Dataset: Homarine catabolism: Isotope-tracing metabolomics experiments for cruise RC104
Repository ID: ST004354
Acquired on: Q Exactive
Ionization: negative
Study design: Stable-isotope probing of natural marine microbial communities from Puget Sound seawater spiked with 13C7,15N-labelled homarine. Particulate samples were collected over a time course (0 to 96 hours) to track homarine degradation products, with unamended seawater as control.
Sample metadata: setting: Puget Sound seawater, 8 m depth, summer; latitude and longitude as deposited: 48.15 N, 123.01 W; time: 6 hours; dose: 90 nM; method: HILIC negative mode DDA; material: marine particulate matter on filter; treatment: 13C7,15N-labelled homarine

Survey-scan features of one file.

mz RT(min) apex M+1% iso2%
148.9693 5.98 1.6e4 - -
82.0286 6.00 8.4e4 - -
92.0242 6.00 7.7e4 - -
123.0552 6.00 7.1e4 - -
105.0446 6.00 6.0e4 - -
133.0507 6.00 5.9e4 - -
130.0400 6.00 5.6e4 - -
148.0507 6.00 5.5e4 - -
121.0508 6.00 5.2e4 - -
99.0187 6.00 4.9e4 - -
124.0505 6.00 4.6e4 - -
131.0351 6.00 4.6e4 - -
110.0348 6.00 4.5e4 - -
107.0239 6.00 4.5e4 - -
118.0399 6.00 4.4e4 - -
147.0666 6.00 4.0e4 - -
171.0668 6.00 3.9e4 - -
159.0668 6.00 3.4e4 - -
186.0778 6.00 3.1e4 - -
162.0664 6.00 2.9e4 - -
93.0082 6.00 2.3e4 - -
134.0713 6.00 2.3e4 - -
123.0188 6.00 2.2e4 - -
108.0192 6.00 2.2e4 - -
125.0345 6.00 2.1e4 - -
121.0396 6.00 1.9e4 - -
177.0775 6.00 1.6e4 - -
146.0350 6.00 1.5e4 - -
173.0824 6.00 1.4e4 - -
120.0556 6.02 6.9e4 - -
134.0349 6.02 4.5e4 - -
157.0510 6.02 3.0e4 - -
122.0349 6.02 2.9e4 - -
144.0557 6.02 1.6e4 - -
211.0666 6.02 1.5e4 - -
212.0172 6.04 3.8e4 - -
121.0283 6.04 3.1e4 - -
91.0388 6.06 4.5e4 - -
172.0066 6.11 4.4e4 - -
212.1317 6.11 3.9e4 - -
131.0703 6.11 1.4e4 - -
212.1106 6.11 1.3e4 - -
143.0629 6.13 2.2e4 - -
71.0126 6.15 4.0e4 - -
188.9032 6.15 1.3e4 - -
61.0087 6.15 1.3e4 - -
265.1575 6.15 1.2e4 - -
136.0393 6.17 8.9e4 12 -
115.0753 6.17 8.0e4 9 -
224.0457 6.17 1.8e4 - -
157.0861 6.17 1.3e4 - -
61.1148 6.19 8.5e4 - -
212.8730 6.19 4.6e4 - -
211.2804 6.19 4.5e4 - -
248.9730 6.19 1.4e4 - -
101.9796 6.22 4.6e4 - -
147.0663 6.22 2.8e4 - -
94.0286 6.22 1.5e4 - -
143.0566 6.24 3.7e4 - -
243.0619 6.24 3.0e4 - -
164.0344 6.24 1.8e4 - -
212.1233 6.24 1.5e4 - -
61.0142 6.26 1.8e4 - -
252.9301 6.26 1.5e4 - -
122.9664 6.31 5.9e4 - -
134.0462 6.31 1.3e4 - -
212.1327 6.35 2.9e4 - -
306.0579 6.37 4.7e4 - -
211.2804 6.37 4.4e4 - -
355.1874 6.37 1.9e4 - -
121.0396 6.37 1.7e4 - -
251.0317 6.37 1.6e4 - -
95.9845 6.37 1.5e4 - -
92.0241 6.39 9.4e4 - -
145.0510 6.39 8.6e4 - -
120.0556 6.39 7.4e4 - -
105.0446 6.39 7.4e4 - -
111.0188 6.39 7.2e4 - -
107.0432 6.39 5.6e4 - -
118.0399 6.39 5.2e4 - -
136.0506 6.39 4.9e4 - -
148.0507 6.39 4.8e4 - -
130.0399 6.39 4.7e4 - -
65.0133 6.39 4.5e4 - -
68.0129 6.39 4.1e4 - -
124.0505 6.39 4.1e4 - -
131.0352 6.39 4.0e4 - -
110.0348 6.39 3.7e4 - -
163.0618 6.39 3.7e4 - -
107.0239 6.39 3.6e4 - -
186.0778 6.39 3.5e4 - -
114.0185 6.39 3.2e4 - -
157.0511 6.39 3.1e4 - -
122.0348 6.39 3.0e4 - -
97.0395 6.39 2.8e4 - -
159.0667 6.39 2.7e4 - -
108.0191 6.39 2.4e4 - -
146.0714 6.39 2.2e4 - -
212.0255 6.39 2.0e4 - -
172.0621 6.39 1.9e4 - -
90.0084 6.39 1.8e4 - -
177.0774 6.39 1.7e4 - -
198.0780 6.39 1.7e4 - -
116.0242 6.39 1.4e4 - -
149.0458 6.39 1.4e4 - -
121.0508 6.42 4.4e4 - -
93.0082 6.42 2.3e4 - -
135.0666 6.42 1.5e4 - -
61.0169 6.46 5.2e4 - -
61.0359 6.46 3.1e4 - -
238.1275 6.46 2.0e4 - -
141.0004 6.51 8.2e4 - -
143.0704 6.53 1.3e4 - -
91.0289 6.55 1.1e5 - -
133.0509 6.55 4.5e4 - -
154.0864 6.55 3.7e4 - -
121.0396 6.55 1.6e4 - -
127.0502 6.55 1.6e4 - -
103.0137 6.58 1.6e4 - -
198.9539 6.60 1.3e4 - -
207.9446 6.62 2.8e4 - -
474.2858 6.62 1.5e4 - -
273.0761 6.62 1.3e4 - -
165.0400 6.64 1.5e4 - -
117.0545 6.64 1.5e4 - -
273.9170 6.64 1.4e4 - -
117.0909 6.64 1.4e4 - -
61.0361 6.66 4.7e4 - -
76.9868 6.66 2.6e4 - -
169.0974 6.66 2.6e4 - -
146.0350 6.66 1.3e4 - -
135.0553 6.66 1.2e4 - -
156.9422 6.69 2.9e4 - -
134.9722 6.69 2.5e4 - -
116.0243 6.69 1.5e4 - -
136.8619 6.71 1.6e4 - -
133.0397 6.71 1.2e4 - -
61.0256 6.73 1.9e4 - -
115.0057 6.73 1.3e4 - -
123.9009 6.75 4.8e4 - -
236.1246 6.78 1.3e4 - -
131.0352 6.80 4.5e4 - -
61.0167 6.80 4.1e4 - -
133.0509 6.80 3.1e4 - -
135.0300 6.80 2.3e4 - -
211.2805 6.82 4.0e4 - -
212.8730 6.82 3.7e4 - -
249.0526 6.82 2.3e4 - -
164.0344 6.82 1.8e4 - -
79.9561 6.84 2.0e4 - -
98.9326 6.84 1.4e4 - -
179.9576 6.86 4.1e4 - -
96.9754 6.86 3.7e4 - -
240.9372 6.86 2.0e4 - -
172.1211 6.86 1.6e4 - -
211.0621 6.89 1.5e4 - -
139.9166 6.89 1.3e4 - -
104.9268 6.91 4.0e4 - -
135.0665 6.91 1.7e4 - -
74.0235 6.91 1.4e4 - -
141.0004 6.93 7.2e4 - -
132.8667 6.93 4.5e4 - -
188.0921 6.93 2.0e4 - -
211.0666 6.93 1.4e4 - -
134.8651 6.95 2.0e4 - -
135.0301 6.97 4.2e4 - -
184.0067 6.97 1.6e4 - -
236.1245 6.97 1.3e4 - -
244.9056 6.99 2.3e4 - -
61.0036 6.99 1.5e4 - -
61.0204 6.99 1.5e4 - -
170.0814 6.99 1.3e4 - -
212.0185 7.02 3.9e4 - -
94.9918 7.02 2.9e4 - -
157.0112 7.02 1.3e4 - -
156.9422 7.04 4.9e4 - -
136.8620 7.04 1.9e4 - -
135.0348 7.04 1.3e4 - -
204.9126 7.06 3.7e4 - -
76.9868 7.06 2.7e4 - -
91.0274 7.06 2.2e4 - -
113.0345 7.06 1.6e4 - -
93.0001 7.06 1.5e4 - -
61.0167 7.08 5.6e4 - -
212.3613 7.08 1.2e4 - -
212.2370 7.10 2.0e4 - -
228.9316 7.13 6.4e4 - -
262.9074 7.13 2.2e4 - -
178.9332 7.13 1.4e4 - -
95.9748 7.15 4.3e4 - -
61.0166 7.17 3.3e4 - -
168.0493 7.17 2.7e4 - -
194.9392 7.17 1.9e4 - -
107.0432 7.19 8.9e4 - -
150.0663 7.19 7.8e4 - -
130.0399 7.19 7.6e4 - -
148.0507 7.19 7.4e4 - -
131.0352 7.19 7.3e4 - -
118.0399 7.19 7.2e4 - -
133.0508 7.19 6.9e4 - -
